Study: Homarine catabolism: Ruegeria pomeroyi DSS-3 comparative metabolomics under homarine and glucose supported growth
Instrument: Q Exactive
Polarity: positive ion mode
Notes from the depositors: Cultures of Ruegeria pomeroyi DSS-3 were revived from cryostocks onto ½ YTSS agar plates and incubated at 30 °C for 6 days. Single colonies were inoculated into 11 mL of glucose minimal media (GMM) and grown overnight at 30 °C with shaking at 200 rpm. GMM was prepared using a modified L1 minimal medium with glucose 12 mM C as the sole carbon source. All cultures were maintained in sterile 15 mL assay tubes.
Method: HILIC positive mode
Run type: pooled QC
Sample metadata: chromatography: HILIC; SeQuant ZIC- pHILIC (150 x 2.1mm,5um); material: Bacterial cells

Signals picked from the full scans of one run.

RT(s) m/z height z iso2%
1158 102.1281 4.5e4 - -
1159 60.0581 6.7e4 - -
1159 136.1120 7.1e4 - -
1161 60.0581 7.0e4 - -
1165 60.0581 6.8e4 - -
1166 60.0581 7.2e4 - -
1166 61.0485 5.5e4 - -
1171 60.0581 7.3e4 - -
1172 60.0581 6.5e4 - -
1173 136.0757 1.7e4 - -
1174 147.1127 1.1e5 1 -
1174 130.0863 6.4e4 - -
1175 60.0581 7.0e4 - -
1176 84.0813 5.3e4 - -
1180 60.0581 7.3e4 - -
1181 140.0211 3.2e4 - -
1184 244.9326 1.8e4 - -
1185 60.0581 7.4e4 - -
1193 60.0581 6.6e4 - -
1193 130.0863 3.4e4 - -
1197 95.0608 3.5e4 - -
1197 75.0559 8.3e4 - -
1199 60.0581 7.1e4 - -
1199 84.0642 5.1e4 - -
1200 135.1016 2.0e4 - -
1203 77.0425 6.3e4 - -
1203 95.0496 5.2e4 - -
1203 138.0913 4.4e4 - -
1204 141.1133 4.1e4 - -
1207 100.0761 8.1e4 - -
1208 77.0426 5.5e4 - -
1208 84.0643 4.8e4 - -
1210 80.0501 7.6e4 - -
1211 60.0581 7.1e4 - -
1213 101.0713 7.0e4 - -
1213 87.0922 1.1e5 - -
1213 97.0764 6.4e4 - -
1213 111.0920 5.8e4 - -
1213 164.9205 4.5e4 - -
1213 104.1074 3.9e4 - -
1213 126.1027 2.7e4 - -
1213 117.1025 2.5e4 - -
1213 101.1077 2.4e4 - -
1213 115.0868 2.1e4 - -
1213 129.1023 1.8e4 - -
1215 123.1169 1.8e4 - -
1215 138.1052 2.0e4 - -
1220 100.0761 8.2e4 - -
1226 102.0342 2.6e4 - -
1227 127.0978 2.0e4 - -
1227 100.0760 9.2e4 - -
1228 272.1424 5.3e4 - -
1228 102.0917 4.8e4 - -
1228 135.1016 1.9e4 - -
1229 60.0581 7.8e4 - -
1229 111.0686 5.5e4 - -
1230 95.0496 7.9e4 - -
1231 123.1169 1.9e4 - -
1233 70.0658 3.0e4 - -
1233 60.0581 9.4e4 - -
1233 176.1221 6.8e4 - -
1234 229.0910 1.8e4 - -
1235 130.0975 4.7e4 - -
1235 123.1168 1.7e4 - -
1236 122.0845 2.8e4 - -
1236 135.1016 1.9e4 - -
1237 75.0559 8.5e4 - -
1237 184.1300 7.1e4 - -
1237 80.0500 6.7e4 - -
1237 120.0949 3.8e4 - -
1237 127.0978 3.0e4 - -
1237 167.1033 3.3e4 - -
1237 187.1313 2.6e4 - -
1238 92.0374 1.4e5 - -
1238 100.0761 9.0e4 - -
1239 207.1091 4.7e4 - -
1240 123.1169 1.8e4 - -
1241 96.9577 4.7e4 - -
1242 95.0496 6.8e4 1 -
1242 135.1017 1.9e4 - -
1242 183.1116 1.9e4 - -
1243 136.1027 1.4e5 - -
1244 75.0762 8.1e4 - -
1245 127.0978 3.3e4 - -
1246 135.1016 1.8e4 - -
1249 123.1169 1.8e4 - -
1251 123.1169 2.1e4 - -
1253 135.1016 1.8e4 - -
1254 80.0500 6.4e4 - -
1254 116.0021 3.5e4 - -
1266 123.1169 1.8e4 - -
1268 123.1169 1.9e4 - -
1270 100.0761 8.0e4 - -
1272 100.0761 8.0e4 - -
1278 62.0608 9.8e4 - -
1280 123.1169 1.8e4 - -
1281 95.0496 6.4e4 - -
1281 111.0686 4.5e4 - -
1282 222.9652 1.8e4 - -
1283 101.0713 5.6e4 - -
